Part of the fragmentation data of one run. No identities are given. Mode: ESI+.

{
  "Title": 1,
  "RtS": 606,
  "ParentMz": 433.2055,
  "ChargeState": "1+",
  "mz_array": [74.0597,124.9900,135.8795,136.1761,149.1482,168.0651,209.0884,209.1450,218.0811,228.1664,237.0868,243.1073,288.1625,292.0493,293.2991,320.9792,330.9019,332.1549,351.1393,356.2759,358.8181,367.3338,369.1149,388.1081,390.2247,404.1583,409.1198,433.2038],
  "intensity_array": [5,3,2,2,2,8,11,1,9,3,7,6,3,3,1,2,4,5,4,1,4,2,1,4,5,2,1,100]
}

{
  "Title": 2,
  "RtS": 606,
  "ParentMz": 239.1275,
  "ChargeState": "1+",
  "mz_array": [84.0787,84.9603,102.9402,131.0609,133.0843,133.1063,137.1749,137.8209,153.0890,156.9143,164.0779,164.1282,173.1058,177.0587,193.0815,200.2222,203.1001,221.1126,222.0438],
  "intensity_array": [44,45,92,16,39,8,16,7,58,9,71,4,41,100,35,20,15,46,17]
}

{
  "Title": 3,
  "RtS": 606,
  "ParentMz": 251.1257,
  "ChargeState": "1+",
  "mz_array": [85.9981,95.0157,95.0530,95.9660,99.0430,99.0881,120.0806,140.9171,175.8820,209.0601,210.1094,248.9350,248.9512,251.1221],
  "intensity_array": [42,80,6,49,100,6,38,37,54,55,6,6,7,42]
}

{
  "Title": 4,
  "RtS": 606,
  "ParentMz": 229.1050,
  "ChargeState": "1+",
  "mz_array": [69.0678,69.1028,83.0477,110.9041,115.0062,118.8374,118.8524,125.9849,135.0780,154.0951,157.1790,162.0931,167.0859,182.9300,229.1029],
  "intensity_array": [100,5,52,61,63,19,7,53,43,47,16,5,38,39,21]
}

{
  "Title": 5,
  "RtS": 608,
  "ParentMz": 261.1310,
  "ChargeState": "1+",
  "mz_array": [69.0690,91.0665,104.0526,104.0978,137.0832,138.0550,202.8897,204.0448,261.1323],
  "intensity_array": [54,5,36,4,15,6,29,20,100]
}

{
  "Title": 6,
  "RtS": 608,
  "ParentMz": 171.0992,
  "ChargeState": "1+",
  "mz_array": [70.9411,73.9434,84.0789,90.9016,96.9614,97.9679,101.9387,116.0388,122.9691,128.9443],
  "intensity_array": [24,27,18,9,100,13,45,4,9,12]
}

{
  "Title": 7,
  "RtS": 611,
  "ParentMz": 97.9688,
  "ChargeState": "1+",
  "mz_array": [80.9746,81.0101,81.0211,83.0662],
  "intensity_array": [100,4,5,6]
}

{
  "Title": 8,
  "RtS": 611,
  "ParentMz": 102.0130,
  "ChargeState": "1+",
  "mz_array": [60.9866,61.0207,64.0075],
  "intensity_array": [100,4,29]
}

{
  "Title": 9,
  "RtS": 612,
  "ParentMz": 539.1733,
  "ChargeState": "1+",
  "mz_array": [92.8643,104.1108,110.0697,110.0991,206.8865,209.1365,239.0585,300.1563,301.3322,365.4099,372.0986,375.1700,391.2882,398.0974,403.1703,408.0122,410.0794,413.0947,433.2043,455.1490,455.7956,457.0890,485.6709,512.9525,513.4716,519.9681,537.2285,539.1734],
  "intensity_array": [4,6,16,2,3,2,7,6,5,3,8,3,6,2,9,12,9,2,13,3,3,3,10,3,4,13,4,100]
}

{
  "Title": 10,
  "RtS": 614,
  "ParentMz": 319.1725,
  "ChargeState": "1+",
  "mz_array": [70.0274,86.0943,98.9742,103.0539,143.0466,146.1167,165.0476,172.8594,184.0762,215.1370,216.0979,227.1418,236.8830,238.1290,238.8913,240.1328,247.2415,251.1114,284.8813,291.8418,291.8720,300.8906,319.1726],
  "intensity_array": [8,16,8,7,12,12,3,14,11,18,9,11,8,7,2,7,3,5,5,8,2,6,100]
}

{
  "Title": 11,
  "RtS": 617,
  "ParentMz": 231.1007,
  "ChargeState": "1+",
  "mz_array": [74.0944,83.9209,84.0480,84.0839,96.9941,97.0476,97.9649,111.0827,111.1454,135.0371,136.9327,141.0216,145.0171,145.0458,145.0643,157.9019,172.9352,173.9305,176.0013,182.9344,183.1464,184.9328,184.9568,190.9463,191.7962,192.9393,195.8671,217.1054],
  "intensity_array": [39,17,100,6,61,8,37,34,21,6,30,56,64,10,5,60,37,78,74,23,19,58,9,81,10,49,57,55]
}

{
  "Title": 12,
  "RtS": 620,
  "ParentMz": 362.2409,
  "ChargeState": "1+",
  "mz_array": [81.0693,84.0795,97.0304,101.8670,128.1051,133.0406,152.0564,177.0991,202.1030,203.0505,204.0723,214.1192,218.9871,234.1619,236.7962,244.1172,247.1313,253.0413,256.0550,298.8663,302.8862,303.1131,312.7134,326.8933,328.8562,333.1615,346.1488,362.2395],
  "intensity_array": [6,1,5,2,4,2,13,2,7,4,3,3,3,5,1,2,2,1,1,2,4,4,4,2,4,4,5,100]
}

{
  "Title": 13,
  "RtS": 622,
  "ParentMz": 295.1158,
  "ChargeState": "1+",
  "mz_array": [84.9596,89.0555,90.9755,102.0912,103.0381,111.0395,123.0810,137.9602,145.0487,152.9378,154.0945,154.1211,157.0307,161.0904,189.0192,197.9374,207.0965,207.1239,209.0938,210.0190,217.8754,233.1151,234.1057,234.1749,237.9252,246.8342,250.1099,295.1155],
  "intensity_array": [49,8,16,21,60,15,27,11,18,4,31,5,36,24,15,38,42,4,8,8,17,22,4,5,12,5,32,100]
}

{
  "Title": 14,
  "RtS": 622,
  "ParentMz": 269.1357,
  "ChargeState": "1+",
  "mz_array": [80.9469,84.9597,85.0345,100.8980,118.0499,118.0737,145.8478,152.0325,152.0581,153.0538,153.1044,156.8858,157.8688,181.9528,189.0414,203.0674,208.9350,209.1185,215.1027,223.0608,223.1282,223.1905,251.1280,251.1744,266.3156,269.1361],
  "intensity_array": [23,100,18,5,49,4,12,86,13,72,5,60,16,23,42,49,16,56,66,66,84,9,33,83,22,47]
}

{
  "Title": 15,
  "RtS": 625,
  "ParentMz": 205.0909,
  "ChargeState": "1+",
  "mz_array": [76.0737,76.1048,82.9766,90.9974,91.0516,95.0969,95.1107,100.9905,115.0366,117.0350,139.0537,145.0172,145.0488,146.9349,147.9008,149.0074,150.9061,166.9355,172.2050,183.0779,183.1035,187.0280,189.0416,203.0579],
  "intensity_array": [12,5,8,27,57,10,11,36,9,43,31,100,13,10,19,16,18,10,6,23,5,18,47,6]
}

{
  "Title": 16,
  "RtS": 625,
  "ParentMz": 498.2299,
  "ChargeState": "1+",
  "mz_array": [72.0794,80.9475,98.9197,209.1308,243.1389,320.6739,360.0647,361.0317,361.9698,362.9978,367.1685,370.1048,404.0388,411.1638,412.1618,413.1616,424.3163,437.3021,454.8145,455.1393,480.2101,498.2304],
  "intensity_array": [8,16,10,6,6,1,6,4,6,4,2,2,1,9,4,6,2,5,9,7,2,100]
}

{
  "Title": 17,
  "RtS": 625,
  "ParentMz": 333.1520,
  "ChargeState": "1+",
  "mz_array": [72.0787,90.9748,93.0565,128.1032,128.1414,129.1087,148.0610,157.1454,163.0974,175.1099,196.0973,200.0617,201.1089,235.9400,257.0998,257.1342,268.9052,276.1474,276.1936,287.2648,289.0856,289.1490,290.1070,296.9989,333.1504],
  "intensity_array": [23,9,11,14,2,8,12,9,13,4,9,14,20,2,7,1,4,14,1,2,18,1,1,2,100]
}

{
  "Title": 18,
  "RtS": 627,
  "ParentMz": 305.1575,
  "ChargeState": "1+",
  "mz_array": [82.0659,83.0066,83.0259,85.0181,115.0689,116.1080,117.9477,147.0569,163.0436,174.9831,188.1163,197.9445,202.8201,205.0208,212.0303,220.0948,225.0397,228.1165,228.8738,245.1263,245.1943,258.8310,258.9092,261.1049,289.1397,298.2006,301.2097,305.1561],
  "intensity_array": [10,8,2,2,2,5,2,2,6,7,16,1,2,2,10,4,7,5,14,12,1,5,6,4,4,4,7,100]
}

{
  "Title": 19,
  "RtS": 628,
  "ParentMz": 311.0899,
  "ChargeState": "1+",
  "mz_array": [84.0431,85.0634,108.1113,124.9915,134.9158,139.1016,142.9774,151.0857,151.1266,153.0368,161.0939,162.0106,162.8067,178.8251,188.8342,210.9389,217.8647,228.1183,228.1873,235.8747,236.8508,241.9704,251.9138,254.8654,267.0768,292.0435,293.9129,306.3394],
  "intensity_array": [36,51,10,54,23,22,11,74,7,35,39,51,8,13,30,30,28,100,9,17,74,51,36,41,17,9,13,8]
}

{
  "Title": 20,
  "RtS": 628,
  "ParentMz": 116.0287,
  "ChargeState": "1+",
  "mz_array": [60.9865,61.0088,61.0387,70.0667,70.9557,72.9856,76.9960,111.9897],
  "intensity_array": [100,12,14,70,37,23,39,17]
}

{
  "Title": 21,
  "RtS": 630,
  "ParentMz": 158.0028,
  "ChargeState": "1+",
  "mz_array": [63.0833,72.9367,72.9861,73.0063,74.9906,79.0532,88.0109,88.9806,89.0722,96.9595,97.9620,112.9662,113.9621,116.9763,123.1153,143.0580],
  "intensity_array": [6,100,43,5,55,48,36,34,7,12,36,51,20,45,11,47]
}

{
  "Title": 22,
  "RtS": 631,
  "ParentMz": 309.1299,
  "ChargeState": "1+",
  "mz_array": [94.9717,95.0845,99.0449,110.0698,112.0782,113.0183,119.0236,120.9279,124.0467,125.0186,128.0513,153.0676,175.0432,177.0647,183.1504,207.0986,207.9906,222.1065,230.9493,234.1330,241.0246,250.9076,253.1033,276.1448,281.1335,294.2026,294.2232,309.1313],
  "intensity_array": [12,6,42,55,8,49,11,36,40,100,41,42,36,50,59,22,8,27,7,41,20,27,46,12,35,23,9,60]
}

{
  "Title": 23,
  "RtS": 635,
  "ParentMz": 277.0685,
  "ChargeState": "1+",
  "mz_array": [80.9478,84.9588,86.0974,88.9512,97.0651,100.9896,109.0988,115.0059,122.9628,130.1300,145.0161,171.0340,173.0454,180.1007,196.8936,207.0348,208.0624,223.0901,235.8275,259.1006,262.2773,263.7386,277.0648],
  "intensity_array": [17,18,47,18,10,10,24,9,4,3,7,8,13,7,5,10,2,9,8,11,4,3,100]
}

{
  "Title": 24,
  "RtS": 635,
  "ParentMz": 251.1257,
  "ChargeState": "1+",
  "mz_array": [99.0439,99.0699,110.0701,129.0673,129.0962,135.0806,137.0946,175.8899,176.1154,176.1681,205.0814,222.1050,234.9329,240.2944,251.1234],
  "intensity_array": [92,10,23,47,8,11,13,100,79,7,29,58,13,7,90]
}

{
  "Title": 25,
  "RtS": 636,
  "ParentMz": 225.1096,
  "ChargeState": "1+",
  "mz_array": [68.9629,78.9552,90.9764,99.0430,109.9712,113.9620,119.9998,120.0358,122.0838,122.1068,139.1123,139.1352,148.0147,151.9104,151.9499,151.9759,155.0030,156.8868,159.0922,167.0030,197.0409,220.9818],
  "intensity_array": [65,11,27,56,55,9,100,11,46,6,52,7,21,95,9,5,23,16,58,34,14,13]
}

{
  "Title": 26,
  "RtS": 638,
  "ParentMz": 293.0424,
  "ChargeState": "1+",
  "mz_array": [72.9360,81.0682,81.0938,84.9578,84.9828,87.0506,102.0890,130.0072,135.1011,147.0793,149.0229,160.1320,165.0217,190.0333,197.0361,202.8083,202.9128,203.8768,228.8564,237.0332,237.0807,237.1082,254.8429,260.1118,276.0865,276.1590,290.9074],
  "intensity_array": [49,50,6,70,6,100,78,29,22,22,39,29,36,53,71,30,7,11,52,43,5,69,22,10,37,4,20]
}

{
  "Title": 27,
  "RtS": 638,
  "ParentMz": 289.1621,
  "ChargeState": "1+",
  "mz_array": [80.9503,81.0692,85.0641,85.0799,90.9760,91.0184,117.8342,129.0194,144.9788,145.0032,145.0505,147.9326,177.1627,178.0677,178.0881,185.9528,185.9808,199.1295,224.8471,232.9361,273.0498,289.1617],
  "intensity_array": [3,21,23,5,62,3,3,7,16,3,16,4,32,13,14,27,3,13,6,7,14,100]
}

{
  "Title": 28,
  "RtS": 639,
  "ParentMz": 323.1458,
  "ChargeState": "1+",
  "mz_array": [85.0639,86.0939,95.0500,95.0742,123.1158,123.1607,136.9276,149.0266,174.9890,181.0152,184.0023,186.2386,186.8276,193.0810,217.1045,249.1835,256.0883,275.8297,277.0938,280.1494,286.8698,293.1366,305.1324,306.1773,307.1505,308.1538,308.2126,323.1438],
  "intensity_array": [35,62,62,8,100,8,28,30,12,55,32,9,11,47,45,45,19,18,75,23,28,40,64,19,84,81,8,37]
}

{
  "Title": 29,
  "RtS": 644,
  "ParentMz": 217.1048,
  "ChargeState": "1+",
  "mz_array": [101.0579,101.0850,121.1021,126.9358,126.9596,129.0903,131.0264,131.0763,136.9304,138.9607,138.9871,145.9926,156.9528,184.0957,187.0428,214.1733],
  "intensity_array": [35,4,9,47,6,87,86,9,100,71,11,11,24,28,36,13]
}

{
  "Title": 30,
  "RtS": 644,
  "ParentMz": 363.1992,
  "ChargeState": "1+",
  "mz_array": [81.1082,90.9771,100.0486,105.0707,117.0672,131.9274,131.9520,152.1093,163.0386,171.1287,191.0256,203.0523,215.0556,234.0764,246.0362,246.1022,250.1568,250.8346,263.0143,263.0949,271.0379,297.3482,304.1522,328.8846,329.1586,329.8041,363.1966],
  "intensity_array": [2,18,18,15,23,11,1,7,7,16,7,12,6,3,24,1,16,11,9,3,10,3,6,5,6,9,100]
}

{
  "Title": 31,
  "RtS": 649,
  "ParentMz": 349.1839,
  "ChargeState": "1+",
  "mz_array": [84.0434,84.0792,84.9593,88.9945,116.8470,120.0787,120.1227,123.1126,136.0614,184.9206,184.9444,203.1107,203.1376,212.9217,227.0323,228.1212,228.1502,237.0701,238.0936,281.1326,295.0743,298.3382,306.1239,306.1679,308.1447,308.1859,333.1997,349.1820],
  "intensity_array": [7,6,5,12,1,20,1,7,6,6,1,7,2,3,3,6,1,7,2,6,6,2,8,1,5,1,6,100]
}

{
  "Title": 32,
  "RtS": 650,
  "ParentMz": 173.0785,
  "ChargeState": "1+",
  "mz_array": [72.9327,73.9427,74.9321,81.0672,84.9517,85.9415,86.9528,92.9028,92.9475,94.9686,96.9333,96.9606,96.9990,99.9806,101.0591,113.9614,116.0259,123.0034,160.1112],
  "intensity_array": [6,4,7,7,23,22,25,23,21,6,24,100,6,30,15,12,15,11,38]
}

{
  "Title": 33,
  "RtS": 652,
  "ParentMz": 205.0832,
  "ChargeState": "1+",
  "mz_array": [70.0631,76.0736,76.0928,80.0719,84.9588,94.9786,94.9991,112.0460,112.0769,144.0091,166.0350,166.0867,182.9210],
  "intensity_array": [73,47,10,9,71,43,5,100,9,36,74,6,55]
}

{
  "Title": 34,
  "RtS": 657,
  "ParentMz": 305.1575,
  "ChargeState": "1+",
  "mz_array": [80.9478,80.9740,86.0946,94.0652,94.0733,110.9723,111.0027,124.1175,164.9185,175.9212,192.9395,192.9785,193.1282,201.2131,203.1174,205.9021,219.0029,220.8623,221.1785,262.0071,289.1465,305.1562],
  "intensity_array": [6,1,17,3,2,12,1,6,4,3,15,3,2,5,1,5,18,5,4,1,7,100]
}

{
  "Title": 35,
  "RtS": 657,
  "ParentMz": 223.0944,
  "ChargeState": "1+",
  "mz_array": [80.9634,80.9741,83.0123,96.9364,96.9620,121.0303,122.9681,124.0830,124.9548,125.9582,126.9834,137.9612,138.9663,140.9172,142.0513,142.9646,143.0151,143.0482,149.0243,153.9098,156.9016,163.1668,184.8826],
  "intensity_array": [17,9,8,31,5,65,21,37,58,31,28,16,26,36,11,100,6,16,21,16,30,8,15]
}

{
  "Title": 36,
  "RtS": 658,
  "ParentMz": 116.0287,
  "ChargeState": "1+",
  "mz_array": [75.0010,76.9319,77.9481,77.9627,87.0202,87.1168,88.0126,90.9033],
  "intensity_array": [100,9,23,7,42,8,53,35]
}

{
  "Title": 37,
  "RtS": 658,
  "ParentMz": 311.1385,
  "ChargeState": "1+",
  "mz_array": [83.0839,84.0794,119.0456,125.9268,132.0800,142.9388,145.0475,150.0817,150.1369,162.8744,164.8703,170.9138,179.1287,189.0703,203.0480,204.9797,205.0071,212.0923,233.0003,233.8573,235.8850,248.1778,253.1022,262.1129,275.9148,281.1370,288.1971,293.1342],
  "intensity_array": [57,36,92,25,65,53,25,100,9,39,23,10,22,47,31,43,77,32,12,44,19,17,19,40,16,78,27,57]
}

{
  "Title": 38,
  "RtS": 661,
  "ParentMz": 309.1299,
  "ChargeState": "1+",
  "mz_array": [71.0487,81.0701,85.0267,85.0472,99.0439,99.0768,117.1292,140.8931,149.0051,167.1025,173.9809,178.9250,182.1151,202.0585,205.9279,211.8764,217.8641,224.0983,224.1423,237.0731,250.0646,251.0827,251.1105,278.1395,285.9102,291.1803,293.1329,309.1261],
  "intensity_array": [69,73,54,8,78,9,10,64,25,46,53,14,40,25,19,53,46,63,6,48,42,66,100,30,20,23,48,92]
}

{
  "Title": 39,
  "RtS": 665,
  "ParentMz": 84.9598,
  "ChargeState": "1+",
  "mz_array": [84.9351],
  "intensity_array": [100]
}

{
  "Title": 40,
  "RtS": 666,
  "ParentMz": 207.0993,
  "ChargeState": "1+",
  "mz_array": [84.9579,84.9990,85.0632,85.0875,100.0802,105.0704,116.9907,120.9549,120.9860,138.9707,138.9829,150.9140,151.0036,167.0875,167.1145,183.1133,188.9081,188.9351],
  "intensity_array": [99,5,49,6,11,100,56,86,12,26,12,45,27,4,10,19,26,9]
}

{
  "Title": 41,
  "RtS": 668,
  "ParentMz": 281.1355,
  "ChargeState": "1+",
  "mz_array": [72.0793,81.0705,105.0663,110.0371,113.0560,113.0834,144.9368,193.1195,198.9317,209.0762,209.1411,213.0745,218.8201,223.0947,225.0413,230.9908,234.8445,238.1097,264.1555,265.1372,269.1394,270.0690,281.1354],
  "intensity_array": [44,10,11,4,16,2,6,15,15,33,2,3,10,22,13,14,9,16,13,25,7,6,100]
}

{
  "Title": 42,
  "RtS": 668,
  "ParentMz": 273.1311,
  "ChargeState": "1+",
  "mz_array": [69.0709,70.8902,71.0491,86.0335,90.9776,91.0155,99.0803,111.0255,111.0385,126.8843,127.0776,166.9668,174.9965,181.0879,181.1277,201.8799,216.1395,216.1676,216.8960,222.2206,225.0662,228.1975,238.2220,239.9560,240.2325,256.2216,258.7335,273.1304],
  "intensity_array": [36,5,26,20,40,3,13,6,3,3,28,51,15,31,3,7,11,2,12,3,10,11,2,4,30,4,2,100]
}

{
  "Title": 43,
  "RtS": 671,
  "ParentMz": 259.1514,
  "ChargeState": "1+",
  "mz_array": [88.0741,104.1227,121.0991,121.1303,123.0085,136.0456,138.9953,142.1222,155.0455,156.8873,156.9143,200.8968,216.8535,220.8737,259.1509],
  "intensity_array": [16,2,28,2,24,2,2,19,3,21,3,2,2,12,100]
}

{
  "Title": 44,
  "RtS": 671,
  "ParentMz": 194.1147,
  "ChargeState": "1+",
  "mz_array": [91.0533,97.0648,121.0381,121.0824,122.9657,122.9945,124.9645,162.0642,162.0981,162.1184,176.7993],
  "intensity_array": [66,5,75,4,94,9,43,100,8,4,18]
}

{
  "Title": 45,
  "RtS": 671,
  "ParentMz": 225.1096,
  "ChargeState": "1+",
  "mz_array": [84.0538,90.9770,91.0321,96.9277,97.0635,104.9988,109.0644,110.0707,139.9719,151.0729,166.9955,167.0695,181.0957,208.0981],
  "intensity_array": [32,100,7,7,32,48,30,94,40,26,11,18,30,70]
}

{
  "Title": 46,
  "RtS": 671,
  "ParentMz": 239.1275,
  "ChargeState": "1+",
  "mz_array": [71.0487,71.0925,74.9301,86.9549,87.0422,87.0640,92.0749,99.0190,99.0530,108.0453,126.9819,139.0475,139.0957,156.8871,167.0577,221.1584,226.1210],
  "intensity_array": [94,4,40,31,37,4,9,78,6,25,46,100,5,26,8,37,20]
}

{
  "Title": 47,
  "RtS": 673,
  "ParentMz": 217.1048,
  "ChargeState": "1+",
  "mz_array": [80.9475,83.0468,84.9609,84.9897,109.9495,133.9394,136.9238,143.0632,143.0885,160.9212,160.9524,172.9266,180.9415,204.8721,217.1084],
  "intensity_array": [48,16,100,6,6,41,55,39,8,63,14,8,6,24,83]
}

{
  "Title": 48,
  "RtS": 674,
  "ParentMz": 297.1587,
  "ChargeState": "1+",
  "mz_array": [84.0797,84.9591,89.0609,89.1053,97.0252,98.0293,113.0592,113.1203,140.1398,142.1208,196.1651,212.0693,217.8588,222.9112,222.9566,244.9241,254.1145,259.9387,279.1193,282.1119],
  "intensity_array": [48,100,76,5,30,43,66,5,17,22,7,15,14,42,4,16,42,9,14,28]
}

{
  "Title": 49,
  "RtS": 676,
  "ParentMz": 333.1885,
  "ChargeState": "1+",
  "mz_array": [67.0549,69.0690,69.0904,80.9459,86.0941,128.0529,160.0396,173.0460,174.0551,189.0456,195.0771,202.9984,228.0628,231.1181,233.1125,245.1037,245.1398,265.1441,279.3027,290.1733,290.9386,290.9868,291.8238,299.8536,303.7458,317.1314,328.1053,333.1868],
  "intensity_array": [11,12,2,4,8,10,14,5,7,7,5,2,11,11,6,14,2,5,3,3,4,10,4,9,5,7,3,100]
}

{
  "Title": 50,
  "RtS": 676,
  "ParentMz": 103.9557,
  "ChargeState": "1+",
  "mz_array": [62.9823,85.9932],
  "intensity_array": [100,9]
}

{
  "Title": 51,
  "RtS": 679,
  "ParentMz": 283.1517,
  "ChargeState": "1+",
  "mz_array": [67.0511,73.0281,73.0717,82.0071,86.0768,88.0345,112.0731,163.0586,163.1091,163.1239,170.0483,175.0279,181.1554,195.1371,197.0759,232.8926,239.0584,239.0870,266.1362,283.1490],
  "intensity_array": [10,38,9,20,6,11,10,44,3,2,25,14,8,14,10,17,12,3,13,100]
}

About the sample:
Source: Homo sapiens
MS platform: 6540 Q-TOF LC/MS
Study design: Human MAIT cells from healthy donors were stimulated for 16 h with cytokines (IL-12/IL-18), anti-CD3/CD28 antibodies or both, and compared with unstimulated cells. The study asks how TCR-dependent and TCR-independent stimulation change the intracellular metabolome.
Time: 16 h
Material: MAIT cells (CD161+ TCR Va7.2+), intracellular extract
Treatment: IL-12/IL-18 plus anti-CD3/CD28
Data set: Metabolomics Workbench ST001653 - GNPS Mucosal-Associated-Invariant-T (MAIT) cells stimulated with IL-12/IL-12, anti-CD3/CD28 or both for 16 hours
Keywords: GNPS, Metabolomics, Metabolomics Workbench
